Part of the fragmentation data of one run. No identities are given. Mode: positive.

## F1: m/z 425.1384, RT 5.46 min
{407.1246, 27}; {397.1393, 32}; {391.1293, 36}; {379.1272, 37}; {375.0963, 42}; {347.1034, 21}; {331.1074, 27}; {329.0918, 22}; {321.0884, 20}; {305.0920, 24}; {301.0976, 23}; {290.0652, 32}; {289.0943, 20}; {289.0601, 100}; {287.0811, 20}; {285.1013, 20}; {263.0818, 25}; {235.0843, 24}; {234.0785, 21}; {226.0742, 25}; {181.0750, 39}; {180.0676, 48}

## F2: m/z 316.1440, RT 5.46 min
{308.1448, 27}; {307.1443, 100}; {293.1275, 25}; {292.1199, 24}; {291.1162, 24}; {278.1034, 19}; {277.0981, 24}; {260.0944, 17}; {233.1030, 19}; {232.1016, 19}; {231.0972, 18}; {218.0908, 16}; {217.0862, 15}; {192.0975, 17}; {191.0893, 26}; {189.0810, 21}; {178.0854, 24}; {167.0826, 30}; {164.0702, 78}; {156.0810, 32}; {144.0790, 40}; {143.0737, 71}

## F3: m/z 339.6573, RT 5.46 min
{337.1572, 13}; {319.1411, 12}; {308.1460, 30}; {307.1447, 100}; {292.1199, 20}; {291.1087, 19}; {278.1058, 15}; {277.0956, 29}; {275.1140, 14}; {260.1237, 12}; {248.1319, 12}; {247.1234, 12}; {234.1134, 12}; {233.1054, 14}; {210.1107, 13}; {164.0690, 31}; {156.0824, 25}; {155.0752, 14}; {145.0841, 13}; {144.0818, 100}; {143.0746, 24}; {141.0553, 12}

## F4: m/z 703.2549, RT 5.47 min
{703.2489, 100}; {530.1978, 13}; {529.1974, 67}; {351.1579, 41}; {350.1561, 31}; {349.1526, 49}; {340.1141, 15}; {333.1569, 23}; {319.1405, 24}; {318.1309, 17}; {308.1090, 14}; {291.1489, 16}; {290.1365, 15}; {289.1309, 17}; {236.1248, 14}; {235.1127, 14}; {213.0509, 14}; {178.0845, 16}; {170.0983, 25}; {165.0577, 15}; {163.0395, 14}; {144.0815, 43}

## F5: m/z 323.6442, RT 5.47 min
{308.1495, 12}; {307.1460, 53}; {293.1246, 12}; {291.1092, 14}; {277.0988, 13}; {222.0805, 12}; {218.0846, 13}; {205.0718, 11}; {190.0863, 11}; {174.0719, 23}; {164.0709, 39}; {164.0452, 12}; {163.0388, 100}; {156.0811, 12}; {145.0306, 31}; {144.0798, 19}; {143.0740, 34}; {135.0456, 32}; {130.0630, 11}; {130.0484, 12}; {117.0349, 12}; {107.0513, 12}

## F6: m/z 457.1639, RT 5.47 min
{421.1381, 47}; {407.1233, 20}; {389.1105, 45}; {361.1168, 22}; {357.0838, 20}; {348.1085, 20}; {347.0994, 18}; {345.1214, 15}; {330.1222, 18}; {317.1331, 18}; {290.0661, 31}; {289.0609, 46}; {287.0832, 19}; {285.1081, 19}; {263.0861, 16}; {226.0748, 17}; {208.0617, 18}; {180.0675, 29}; {163.0391, 100}; {144.0821, 16}; {135.0451, 35}; {117.0344, 15}

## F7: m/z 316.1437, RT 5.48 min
{308.1471, 30}; {307.1435, 100}; {291.1139, 39}; {278.1044, 23}; {277.0986, 69}; {275.1157, 34}; {247.1239, 27}; {245.1034, 23}; {233.1011, 32}; {222.1053, 23}; {190.0851, 45}; {189.0864, 22}; {170.0968, 26}; {167.0859, 28}; {164.0711, 77}; {154.0765, 25}; {144.0792, 34}; {143.0739, 87}; {130.0633, 27}; {115.0535, 23}; {109.0309, 24}; {108.0774, 20}

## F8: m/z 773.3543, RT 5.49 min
{728.3615, 6}; {586.1570, 7}; {402.2068, 8}; {401.2112, 9}; {373.1535, 8}; {350.1620, 6}; {335.1433, 6}; {308.1357, 6}; {304.1531, 9}; {268.1588, 6}; {226.0647, 7}; {212.0994, 16}; {211.0958, 100}; {183.1007, 6}; {180.0738, 6}; {179.0701, 6}; {166.0943, 7}; {165.0530, 5}; {151.0765, 7}; {142.0754, 5}; {142.0587, 11}; {141.0549, 57}

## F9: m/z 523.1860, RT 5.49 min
{349.6573, 10}; {310.1420, 10}; {286.8130, 10}; {282.1101, 12}; {280.1015, 21}; {279.0997, 99}; {273.0868, 9}; {262.0741, 26}; {261.0863, 21}; {258.1184, 14}; {235.1090, 42}; {233.0936, 13}; {217.0965, 13}; {204.0874, 9}; {191.0868, 10}; {190.0874, 14}; {181.0773, 9}; {166.0891, 10}; {165.0752, 19}; {164.0701, 100}; {163.0408, 16}; {125.0750, 9}

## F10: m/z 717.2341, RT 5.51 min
{717.2264, 9}; {410.1409, 22}; {409.1381, 100}; {392.1321, 21}; {391.1274, 98}; {378.1131, 18}; {377.1119, 47}; {373.1196, 10}; {363.1365, 25}; {359.1026, 35}; {339.0984, 11}; {331.1064, 9}; {321.0857, 13}; {307.0710, 14}; {291.0815, 9}; {290.0666, 9}; {289.0964, 16}; {289.0598, 21}; {209.0714, 10}; {165.0544, 28}; {148.0479, 11}; {147.0447, 84}

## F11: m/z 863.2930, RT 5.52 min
{441.1673, 7}; {425.1335, 13}; {423.1514, 10}; {411.1432, 5}; {410.1435, 27}; {409.1383, 100}; {407.1218, 4}; {405.1348, 4}; {393.1200, 4}; {392.1303, 10}; {391.1294, 27}; {389.1127, 4}; {382.1432, 7}; {381.1432, 17}; {379.1279, 4}; {377.1122, 11}; {373.1152, 7}; {364.1330, 4}; {363.1327, 14}; {359.1008, 11}; {289.0962, 4}; {163.0414, 6}

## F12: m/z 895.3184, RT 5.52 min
{443.1711, 7}; {442.1682, 10}; {441.1637, 37}; {424.1559, 19}; {423.1553, 100}; {410.1408, 25}; {409.1380, 94}; {406.1458, 14}; {405.1423, 38}; {392.1274, 12}; {391.1279, 56}; {378.1148, 23}; {377.1120, 62}; {374.1160, 6}; {373.1178, 24}; {363.1313, 7}; {360.1011, 18}; {359.1021, 40}; {341.0912, 10}; {289.0604, 11}; {227.0807, 6}; {165.0543, 36}

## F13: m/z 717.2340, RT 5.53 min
{410.1436, 27}; {409.1399, 100}; {392.1333, 26}; {391.1281, 99}; {378.1157, 13}; {377.1123, 54}; {373.1179, 9}; {363.1340, 20}; {360.1071, 12}; {359.1031, 40}; {339.0961, 12}; {321.0861, 15}; {313.0970, 12}; {307.0721, 8}; {291.0863, 10}; {289.0961, 10}; {289.0605, 18}; {227.0808, 8}; {226.0754, 9}; {165.0544, 26}; {148.0488, 12}; {147.0446, 78}

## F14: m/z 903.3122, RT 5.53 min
{465.1540, 8}; {464.1497, 26}; {463.1472, 100}; {446.1421, 3}; {445.1363, 7}; {432.1210, 4}; {431.1201, 24}; {417.1368, 3}; {403.1244, 12}; {401.1475, 5}; {400.1006, 7}; {399.0951, 31}; {387.1313, 5}; {361.0795, 10}; {359.1325, 4}; {330.0952, 5}; {329.0901, 10}; {307.1093, 3}; {303.0757, 4}; {299.0786, 3}; {205.0478, 8}; {173.0209, 25}

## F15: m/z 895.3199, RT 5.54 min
{442.1674, 11}; {441.1644, 18}; {424.1577, 36}; {423.1532, 100}; {410.1413, 22}; {409.1383, 86}; {406.1466, 12}; {405.1427, 18}; {392.1309, 18}; {391.1258, 57}; {378.1145, 23}; {377.1104, 48}; {374.1215, 10}; {373.1170, 30}; {363.1369, 12}; {360.1086, 11}; {359.1021, 33}; {341.0998, 12}; {331.1005, 10}; {227.0816, 13}; {166.0564, 13}; {165.0546, 45}

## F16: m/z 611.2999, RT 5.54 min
{611.2951, 28}; {579.2631, 15}; {322.1422, 58}; {254.1395, 24}; {240.1218, 56}; {223.1079, 15}; {222.1138, 39}; {211.0936, 23}; {208.1031, 29}; {194.1135, 25}; {194.0885, 14}; {193.0853, 100}; {184.1069, 21}; {180.1009, 22}; {179.0697, 27}; {165.0551, 28}; {158.0952, 14}; {152.1072, 15}; {151.0760, 14}; {144.0792, 21}; {117.0713, 17}; {105.0712, 15}

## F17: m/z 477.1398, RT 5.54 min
{477.1367, 23}; {446.1325, 13}; {372.1743, 14}; {348.0772, 15}; {347.0713, 13}; {294.0870, 12}; {270.1091, 14}; {261.1029, 12}; {253.0889, 24}; {252.0853, 100}; {222.0762, 43}; {209.1067, 15}; {208.0986, 76}; {205.0713, 16}; {204.0618, 15}; {191.0914, 41}; {190.0840, 63}; {177.2299, 12}; {164.0716, 15}; {163.0366, 14}; {144.0806, 16}; {118.0623, 14}

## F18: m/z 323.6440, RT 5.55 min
{308.1457, 14}; {307.1445, 100}; {293.1256, 15}; {292.1199, 19}; {291.1111, 36}; {278.1074, 12}; {277.0960, 35}; {275.1212, 18}; {265.0931, 12}; {247.1230, 27}; {232.0974, 22}; {218.0826, 15}; {210.1153, 22}; {178.0881, 26}; {165.0730, 13}; {164.0708, 68}; {163.0376, 42}; {156.0795, 27}; {145.0293, 12}; {144.0821, 40}; {143.0725, 27}; {135.0448, 28}

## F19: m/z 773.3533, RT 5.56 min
{773.3461, 8}; {401.2063, 3}; {350.1609, 5}; {212.1006, 12}; {211.0968, 100}; {179.0722, 5}; {165.0554, 6}; {151.0742, 4}; {142.0588, 5}; {141.0551, 63}; {109.0284, 3}

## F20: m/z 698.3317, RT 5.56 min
{272.1042, 3}; {271.1007, 13}; {270.0976, 100}; {252.0864, 3}; {240.0866, 16}; {222.0767, 4}; {208.0975, 10}

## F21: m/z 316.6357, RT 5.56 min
{307.1444, 64}; {293.1307, 21}; {292.1186, 21}; {291.1127, 28}; {280.0805, 18}; {277.0960, 24}; {248.1341, 17}; {247.1286, 20}; {236.0864, 17}; {233.1082, 20}; {232.0966, 16}; {218.9999, 16}; {212.0792, 30}; {208.1080, 17}; {190.0853, 40}; {189.0771, 20}; {178.0905, 16}; {164.0707, 100}; {144.0795, 49}; {143.0719, 57}; {130.0656, 25}; {115.0538, 25}

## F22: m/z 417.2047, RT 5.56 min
{322.1461, 13}; {308.1508, 17}; {272.1078, 13}; {239.1157, 19}; {234.0905, 13}; {208.1111, 16}; {208.0882, 16}; {199.0869, 28}; {196.1175, 14}; {182.0954, 13}; {181.0855, 16}; {170.0944, 12}; {168.0829, 24}; {167.0737, 18}; {164.0712, 21}; {156.0817, 23}; {155.0754, 15}; {154.0636, 13}; {145.0892, 14}; {144.0812, 100}; {129.0661, 13}; {111.0443, 13}

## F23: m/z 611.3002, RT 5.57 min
{611.2950, 15}; {401.2055, 9}; {351.1642, 10}; {350.6635, 20}; {350.1611, 21}; {323.1409, 8}; {322.1436, 7}; {304.1254, 8}; {268.1552, 17}; {254.1380, 9}; {240.1226, 16}; {222.1111, 17}; {211.0970, 9}; {208.0967, 13}; {194.0892, 16}; {193.0862, 100}; {179.0701, 20}; {170.0970, 9}; {166.0892, 7}; {151.0780, 7}; {144.0809, 7}; {133.0653, 11}

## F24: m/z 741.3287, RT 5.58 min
{741.3242, 13}; {402.1755, 11}; {352.1514, 10}; {340.1544, 10}; {323.1437, 12}; {322.1449, 25}; {312.1225, 21}; {311.1245, 94}; {294.0993, 20}; {293.1117, 12}; {267.1348, 33}; {241.1269, 18}; {240.1226, 100}; {222.1131, 14}; {212.1252, 11}; {211.0960, 23}; {208.0945, 55}; {196.0957, 25}; {180.1017, 92}; {179.0698, 28}; {141.0546, 36}; {130.0520, 10}

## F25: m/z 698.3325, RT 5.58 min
{298.0882, 5}; {294.0981, 3}; {271.1003, 11}; {270.0972, 100}; {252.0889, 3}; {251.1537, 3}; {241.0887, 3}; {240.0873, 11}; {222.0754, 4}; {208.0973, 9}; {182.0809, 4}

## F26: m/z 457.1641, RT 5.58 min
{423.1465, 21}; {421.1371, 44}; {407.1219, 22}; {389.1139, 65}; {375.0981, 27}; {329.0929, 19}; {321.0847, 42}; {290.0604, 35}; {289.0598, 100}; {285.1025, 20}; {277.0988, 23}; {263.0815, 25}; {261.0627, 21}; {245.1146, 22}; {226.0727, 35}; {206.0821, 24}; {199.0854, 31}; {182.0881, 20}; {181.0749, 40}; {180.0699, 45}; {149.0226, 28}; {135.0438, 19}

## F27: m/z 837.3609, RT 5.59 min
{794.3660, 67}; {793.3621, 100}; {562.2718, 24}; {421.2158, 30}; {409.1365, 30}; {380.1978, 48}; {379.1805, 23}; {378.1784, 47}; {364.1602, 20}; {351.1740, 27}; {337.1351, 37}; {336.1537, 19}; {307.1426, 27}; {294.0993, 52}; {293.1190, 19}; {281.1104, 33}; {279.0983, 46}; {237.1221, 65}; {236.1145, 23}; {235.1068, 42}; {178.0833, 22}; {144.0812, 19}

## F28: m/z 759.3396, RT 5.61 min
{759.3300, 18}; {757.3181, 15}; {514.2088, 10}; {480.2274, 10}; {387.1991, 8}; {369.1739, 11}; {340.1540, 9}; {279.1039, 8}; {241.1291, 8}; {240.1227, 89}; {222.1118, 26}; {212.1004, 17}; {211.0968, 100}; {209.0955, 8}; {208.0958, 34}; {181.0838, 8}; {180.1054, 17}; {179.0708, 28}; {165.0535, 14}; {151.0758, 10}; {144.0819, 13}; {141.0550, 76}

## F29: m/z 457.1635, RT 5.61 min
{422.1372, 26}; {421.1411, 90}; {407.1241, 26}; {390.1125, 23}; {389.1134, 100}; {380.1262, 20}; {375.1000, 25}; {357.0840, 29}; {347.1069, 26}; {329.0903, 48}; {317.1235, 22}; {302.1082, 20}; {290.0645, 25}; {289.0610, 70}; {287.0835, 50}; {245.1096, 31}; {231.0979, 22}; {226.0728, 44}; {208.0640, 52}; {182.0833, 35}; {180.0679, 56}; {149.0220, 23}

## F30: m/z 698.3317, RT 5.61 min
{685.2426, 16}; {657.2450, 13}; {651.2956, 5}; {529.1951, 15}; {527.1782, 7}; {511.1885, 14}; {401.2025, 5}; {351.1715, 6}; {350.1571, 5}; {349.1556, 6}; {284.1146, 6}; {279.1040, 6}; {271.0991, 21}; {270.0972, 100}; {252.1588, 7}; {251.1543, 32}; {240.0853, 15}; {222.1115, 4}; {208.0970, 16}; {182.0866, 6}; {170.0949, 15}; {144.0816, 46}

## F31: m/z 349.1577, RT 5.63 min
{329.1286, 15}; {328.1214, 33}; {313.0979, 15}; {276.1225, 13}; {275.1165, 25}; {274.1090, 12}; {251.1555, 14}; {249.1386, 32}; {247.1250, 21}; {246.1122, 12}; {235.1219, 20}; {221.1095, 27}; {181.0877, 12}; {178.0869, 13}; {170.0970, 22}; {166.0848, 12}; {154.0651, 14}; {144.0817, 100}; {143.0743, 22}; {139.0399, 13}; {130.0674, 15}; {95.0611, 13}

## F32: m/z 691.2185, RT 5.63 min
{410.1432, 31}; {409.1377, 65}; {392.1330, 19}; {391.1280, 100}; {377.1113, 44}; {359.1037, 33}; {351.1506, 17}; {336.1566, 62}; {311.1234, 18}; {308.1115, 25}; {297.1090, 44}; {294.0973, 35}; {293.1120, 49}; {292.1637, 25}; {289.0587, 26}; {281.1127, 22}; {280.0818, 22}; {279.0989, 36}; {249.1251, 29}; {178.0857, 33}; {164.0721, 18}; {121.0290, 29}

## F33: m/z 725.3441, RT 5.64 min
{725.3373, 4}; {313.1123, 5}; {312.1069, 17}; {311.1199, 5}; {299.0962, 15}; {298.0930, 85}; {297.1086, 100}; {281.0827, 3}; {280.0809, 14}; {279.0959, 7}; {254.1183, 4}; {253.1187, 29}; {251.1043, 3}; {235.1078, 4}; {208.0964, 5}; {183.0847, 4}; {182.0811, 40}; {164.0707, 4}

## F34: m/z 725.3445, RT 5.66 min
{725.3403, 3}; {312.1080, 9}; {300.0982, 3}; {299.0963, 18}; {298.0932, 100}; {297.1088, 73}; {280.0821, 9}; {279.0985, 7}; {254.1064, 4}; {253.1179, 20}; {208.0959, 5}; {183.0819, 4}; {182.0819, 29}

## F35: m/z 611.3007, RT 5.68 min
{611.2972, 26}; {401.2030, 8}; {304.1412, 5}; {269.1573, 5}; {268.1537, 7}; {254.1372, 7}; {240.1223, 13}; {222.1106, 5}; {211.0978, 12}; {208.0992, 6}; {194.0901, 18}; {193.0868, 100}; {179.0720, 12}; {165.0532, 5}; {151.0751, 6}; {144.0813, 6}; {139.0387, 5}; {133.0656, 12}; {117.0695, 12}; {115.0555, 5}; {109.0648, 10}; {105.0709, 10}

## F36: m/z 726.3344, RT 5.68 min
{726.3275, 4}; {325.1362, 4}; {312.1071, 17}; {311.1240, 8}; {300.1001, 4}; {299.0946, 15}; {298.0934, 100}; {297.1079, 77}; {280.0803, 13}; {279.1003, 8}; {272.1391, 4}; {258.1235, 4}; {254.1031, 4}; {253.1170, 21}; {208.0973, 4}; {183.0869, 3}; {182.0818, 30}; {178.0862, 4}; {164.0710, 4}

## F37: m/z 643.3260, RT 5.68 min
{643.3198, 55}; {611.2983, 65}; {551.2830, 15}; {401.2067, 31}; {300.1799, 33}; {236.1259, 19}; {225.1115, 34}; {222.1154, 17}; {212.0989, 23}; {211.0972, 70}; {193.0845, 70}; {183.0998, 35}; {179.0695, 40}; {169.0871, 15}; {167.0696, 18}; {165.0552, 29}; {151.0768, 100}; {144.0834, 32}; {141.0550, 32}; {133.0647, 24}; {111.0797, 37}; {109.0651, 32}

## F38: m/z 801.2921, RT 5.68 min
{801.2831, 100}; {527.1791, 12}; {402.2098, 11}; {401.2106, 15}; {365.2192, 11}; {349.1534, 15}; {348.1433, 36}; {347.1397, 11}; {329.1410, 13}; {319.1366, 17}; {315.1076, 18}; {307.1374, 14}; {297.1083, 21}; {296.1117, 12}; {294.0978, 13}; {248.1306, 16}; {247.1213, 16}; {235.1087, 16}; {234.1199, 12}; {170.0966, 12}; {164.0732, 12}; {144.0798, 20}

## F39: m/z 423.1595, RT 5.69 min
{391.1275, 14}; {377.1162, 12}; {345.1220, 9}; {321.0872, 16}; {313.0967, 10}; {295.0891, 19}; {289.0964, 22}; {289.0617, 29}; {261.0627, 16}; {257.1067, 11}; {251.0802, 12}; {245.1072, 15}; {235.0856, 12}; {233.0705, 15}; {207.0939, 9}; {205.0766, 9}; {199.0851, 13}; {181.0767, 16}; {165.0552, 100}; {149.0226, 12}; {137.0610, 12}; {109.0655, 9}

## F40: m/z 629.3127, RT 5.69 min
{629.3052, 66}; {611.2948, 20}; {583.2968, 19}; {401.2050, 25}; {286.1634, 20}; {268.1523, 14}; {240.1589, 12}; {238.1425, 20}; {211.0968, 58}; {194.0905, 18}; {193.0861, 100}; {183.1002, 35}; {179.0709, 46}; {169.0863, 20}; {161.0596, 12}; {151.0753, 51}; {144.0802, 22}; {141.0548, 14}; {133.0652, 27}; {111.0808, 36}; {109.0656, 42}; {105.0702, 13}

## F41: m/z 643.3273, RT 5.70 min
{643.3204, 99}; {612.2968, 20}; {611.2961, 48}; {402.2058, 18}; {401.2083, 32}; {300.1787, 47}; {268.1514, 27}; {240.1550, 18}; {225.1109, 36}; {211.0970, 65}; {193.0851, 100}; {183.1015, 60}; {179.0703, 66}; {167.0710, 26}; {165.0548, 18}; {151.0753, 92}; {144.0800, 28}; {141.0546, 52}; {133.0651, 34}; {123.0806, 25}; {111.0816, 44}; {109.0655, 27}

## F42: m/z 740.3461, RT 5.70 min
{740.3392, 4}; {326.1197, 5}; {314.1124, 3}; {313.1098, 15}; {312.1081, 100}; {311.1228, 17}; {267.1347, 4}; {240.1230, 17}; {211.0951, 4}; {208.0966, 4}; {196.0972, 6}; {193.0862, 6}; {183.0844, 3}; {182.0819, 26}; {180.1012, 5}; {164.0705, 5}

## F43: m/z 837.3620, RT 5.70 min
{793.3560, 3}; {281.1116, 5}; {280.1012, 18}; {279.0975, 100}; {262.0698, 11}; {261.0830, 4}; {240.1248, 4}; {237.1213, 4}; {236.1088, 3}; {235.1077, 33}; {164.0707, 19}

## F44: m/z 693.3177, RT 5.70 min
{337.1449, 17}; {336.1548, 47}; {298.0942, 10}; {297.1068, 38}; {296.1102, 12}; {294.0995, 25}; {293.1127, 60}; {292.1623, 21}; {281.1095, 19}; {280.0873, 14}; {279.0966, 100}; {276.0877, 12}; {270.0966, 31}; {262.0710, 13}; {261.0861, 13}; {249.1206, 16}; {240.1211, 12}; {235.1075, 40}; {208.0959, 13}; {182.0805, 17}; {178.0848, 14}; {164.0702, 28}

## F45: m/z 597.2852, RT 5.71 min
{452.2011, 10}; {340.1530, 15}; {322.1405, 16}; {258.1346, 15}; {241.1242, 23}; {240.1232, 100}; {226.1066, 26}; {222.1123, 26}; {212.1017, 8}; {211.0963, 25}; {208.0959, 64}; {193.0864, 25}; {190.0841, 13}; {182.0815, 9}; {180.1024, 13}; {179.0702, 42}; {165.0548, 18}; {151.0739, 9}; {151.0375, 9}; {140.0686, 9}; {138.0920, 10}; {138.0534, 15}

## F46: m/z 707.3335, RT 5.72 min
{351.1542, 6}; {336.1548, 7}; {311.1242, 4}; {308.1111, 5}; {307.1436, 4}; {295.0992, 4}; {294.0965, 23}; {293.1122, 8}; {280.0995, 16}; {279.0973, 100}; {262.0719, 17}; {261.0859, 8}; {240.1230, 6}; {237.1221, 6}; {236.1115, 5}; {235.1074, 32}; {222.1125, 4}; {190.0877, 6}; {178.0880, 3}; {165.0726, 7}; {164.0704, 39}; {130.0499, 4}

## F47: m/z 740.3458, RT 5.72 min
{740.3409, 3}; {326.1234, 11}; {314.1139, 3}; {313.1110, 18}; {312.1081, 100}; {311.1236, 21}; {293.1126, 4}; {267.1329, 6}; {240.1239, 11}; {196.0955, 9}; {193.0847, 3}; {182.0810, 25}; {180.1008, 4}; {179.0686, 3}; {164.0704, 5}

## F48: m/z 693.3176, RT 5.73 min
{337.1378, 25}; {336.1550, 49}; {298.0928, 13}; {297.1089, 49}; {294.0998, 29}; {293.1136, 51}; {292.1646, 19}; {281.1114, 16}; {280.0843, 23}; {279.0975, 57}; {276.0856, 17}; {275.1037, 10}; {270.0960, 100}; {262.0715, 10}; {253.1163, 11}; {249.1236, 18}; {240.0823, 12}; {235.1077, 30}; {208.0965, 17}; {182.0818, 13}; {178.0855, 12}; {164.0691, 22}

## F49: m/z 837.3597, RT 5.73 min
{409.1273, 7}; {378.1870, 7}; {337.1460, 8}; {307.1428, 10}; {294.0939, 23}; {281.1088, 10}; {281.0824, 16}; {280.0816, 36}; {279.0975, 100}; {262.0713, 17}; {261.0871, 11}; {240.1199, 10}; {237.1146, 10}; {236.1157, 8}; {236.0935, 10}; {235.1086, 42}; {233.0919, 7}; {190.0855, 7}; {180.1003, 9}; {170.0935, 7}; {165.0703, 7}; {164.0701, 22}

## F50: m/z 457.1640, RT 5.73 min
{422.1411, 30}; {421.1358, 100}; {390.1155, 32}; {389.1127, 78}; {375.0935, 19}; {361.1202, 23}; {357.0892, 24}; {347.1058, 21}; {329.0897, 28}; {301.0966, 33}; {290.0673, 23}; {289.0609, 85}; {288.0869, 20}; {287.0793, 23}; {257.1062, 17}; {226.0742, 25}; {222.1067, 17}; {199.0847, 19}; {182.0808, 41}; {181.0754, 42}; {180.0686, 67}; {149.0224, 17}

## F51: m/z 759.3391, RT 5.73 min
{569.1499, 12}; {551.1405, 12}; {359.1360, 9}; {340.1589, 11}; {328.1307, 16}; {326.1299, 11}; {295.1590, 17}; {294.1155, 10}; {266.1006, 13}; {241.1202, 18}; {240.1209, 100}; {222.1139, 22}; {215.0647, 10}; {211.0972, 30}; {208.0972, 29}; {182.0768, 10}; {180.0990, 13}; {179.0696, 16}; {167.0714, 12}; {165.0582, 17}; {141.0547, 39}; {138.0965, 11}

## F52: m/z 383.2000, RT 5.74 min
{352.1730, 8}; {351.1714, 14}; {323.1758, 8}; {252.1566, 7}; {251.1534, 46}; {250.1428, 12}; {249.1380, 21}; {246.1132, 12}; {224.1271, 29}; {223.1233, 100}; {221.1103, 17}; {208.1012, 8}; {194.0959, 10}; {180.0813, 8}; {170.0956, 24}; {169.0750, 8}; {168.0799, 10}; {167.0760, 10}; {164.0715, 12}; {155.0750, 11}; {144.0798, 55}; {143.0746, 11}

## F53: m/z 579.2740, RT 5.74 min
{353.1581, 11}; {352.1544, 18}; {340.1619, 12}; {322.1429, 25}; {320.1287, 16}; {241.1298, 19}; {240.1227, 94}; {224.1252, 12}; {222.1110, 19}; {221.1270, 13}; {211.0933, 13}; {208.0963, 21}; {204.1011, 11}; {194.0914, 13}; {193.0864, 100}; {190.0860, 21}; {179.0691, 18}; {178.0860, 11}; {170.0976, 12}; {165.0562, 15}; {144.0801, 12}; {133.0656, 14}

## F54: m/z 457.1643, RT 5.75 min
{422.1443, 26}; {421.1364, 100}; {389.1130, 80}; {357.0818, 23}; {330.0868, 20}; {329.0893, 27}; {321.0793, 23}; {317.1305, 33}; {303.1202, 21}; {290.0634, 29}; {289.0597, 77}; {287.0830, 25}; {285.0995, 47}; {273.1017, 31}; {233.1057, 23}; {227.0788, 21}; {226.0726, 46}; {209.0713, 24}; {182.0798, 22}; {181.0755, 36}; {180.0695, 38}; {149.0206, 24}

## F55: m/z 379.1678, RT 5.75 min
{379.1635, 53}; {348.1419, 9}; {347.1395, 18}; {319.1479, 16}; {315.1165, 8}; {287.1178, 9}; {264.1198, 22}; {263.1161, 67}; {248.0959, 20}; {247.1237, 12}; {247.0872, 27}; {246.1135, 90}; {245.1073, 100}; {225.1016, 9}; {223.1210, 13}; {221.1072, 12}; {220.0989, 9}; {219.0915, 16}; {175.1125, 9}; {170.0968, 19}; {164.0686, 10}; {155.0703, 8}

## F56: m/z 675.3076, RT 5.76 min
{336.1526, 16}; {304.1328, 22}; {293.1131, 61}; {292.1635, 46}; {281.1112, 18}; {280.1016, 19}; {279.0965, 100}; {276.0952, 18}; {272.1497, 33}; {266.1000, 30}; {262.0693, 21}; {249.1226, 18}; {240.1292, 23}; {235.1084, 34}; {233.0914, 20}; {223.1026, 20}; {221.0950, 16}; {190.0857, 21}; {178.0890, 26}; {166.0878, 17}; {165.0537, 19}; {164.0702, 55}

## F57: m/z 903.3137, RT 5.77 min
{465.1491, 6}; {464.1501, 28}; {463.1476, 100}; {446.1397, 4}; {445.1387, 22}; {431.1208, 4}; {402.1514, 4}; {401.1453, 8}; {399.0934, 7}; {362.0807, 9}; {361.0806, 29}; {329.0522, 13}; {299.0765, 6}; {285.0669, 6}; {240.1251, 5}; {208.0985, 3}; {187.0353, 6}; {180.0993, 3}; {173.0207, 8}

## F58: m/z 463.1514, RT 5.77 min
{401.1445, 15}; {361.0768, 94}; {331.1444, 100}; {329.0500, 31}; {317.0915, 18}; {302.1197, 15}; {300.0831, 17}; {299.1185, 15}; {299.0787, 24}; {289.0984, 17}; {285.0656, 33}; {263.1224, 19}; {252.1207, 43}; {247.1235, 16}; {237.1127, 30}; {235.0805, 15}; {206.1165, 15}; {190.0861, 16}; {181.0741, 15}; {173.0223, 29}; {146.1029, 16}; {144.0809, 24}

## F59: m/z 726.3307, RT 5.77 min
{726.3209, 3}; {325.1402, 5}; {315.1846, 4}; {312.1076, 7}; {299.0947, 16}; {298.0926, 100}; {297.1070, 16}; {280.0815, 4}; {272.1420, 3}; {254.1012, 4}; {182.0813, 7}

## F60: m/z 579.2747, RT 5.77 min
{353.1583, 11}; {322.1407, 17}; {291.1206, 11}; {241.1237, 18}; {240.1225, 100}; {222.1133, 18}; {211.0949, 31}; {194.0875, 19}; {193.0869, 74}; {192.1019, 13}; {191.0721, 10}; {182.0808, 13}; {180.1000, 15}; {180.0702, 13}; {179.0719, 23}; {178.0865, 28}; {170.0928, 11}; {165.0569, 12}; {162.0929, 11}; {144.0818, 16}; {133.0643, 13}; {105.0730, 10}

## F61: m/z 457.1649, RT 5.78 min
{422.1387, 13}; {421.1369, 100}; {390.1181, 27}; {389.1137, 72}; {375.0977, 18}; {361.1127, 13}; {329.0898, 17}; {321.0862, 22}; {317.1247, 18}; {302.0988, 16}; {301.0956, 15}; {293.0970, 14}; {289.0573, 50}; {287.0804, 21}; {245.1082, 23}; {237.0640, 14}; {226.0754, 27}; {182.0828, 19}; {181.0724, 27}; {180.0669, 47}; {179.0616, 13}; {146.0658, 14}

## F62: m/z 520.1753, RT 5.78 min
{445.1647, 10}; {385.1554, 12}; {314.1405, 8}; {305.1231, 8}; {296.0966, 10}; {295.0975, 19}; {294.0963, 77}; {293.1140, 8}; {266.1005, 11}; {252.1141, 15}; {251.1146, 45}; {250.1079, 39}; {235.0789, 11}; {180.1028, 9}; {174.9689, 12}; {166.0842, 23}; {165.0779, 18}; {164.0711, 100}; {164.0477, 18}; {163.0410, 35}; {145.0981, 8}; {131.0328, 11}

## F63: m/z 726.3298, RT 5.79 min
{312.1069, 7}; {299.0941, 13}; {298.0923, 100}; {297.1074, 13}; {296.1103, 3}; {280.0812, 4}; {272.1411, 3}; {253.1181, 4}; {182.0803, 8}

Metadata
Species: Psychotria acuminata
Mass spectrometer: impact
Study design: Leaf extracts of several Rubiaceae species (Psychotria, Palicourea, Coussarea) were profiled by LC-MS for metabolite comparison across species. Samples were run at different dilutions with several biological replicates per species.
Preparation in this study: Plant extracts analysed at 10x, 20x or 100x dilution by LC-MS/MS on a Bruker impact QTOF.
Run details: dose: 10x dilution; material: plant extract
Title: Psychotria Plant Extracts
MassIVE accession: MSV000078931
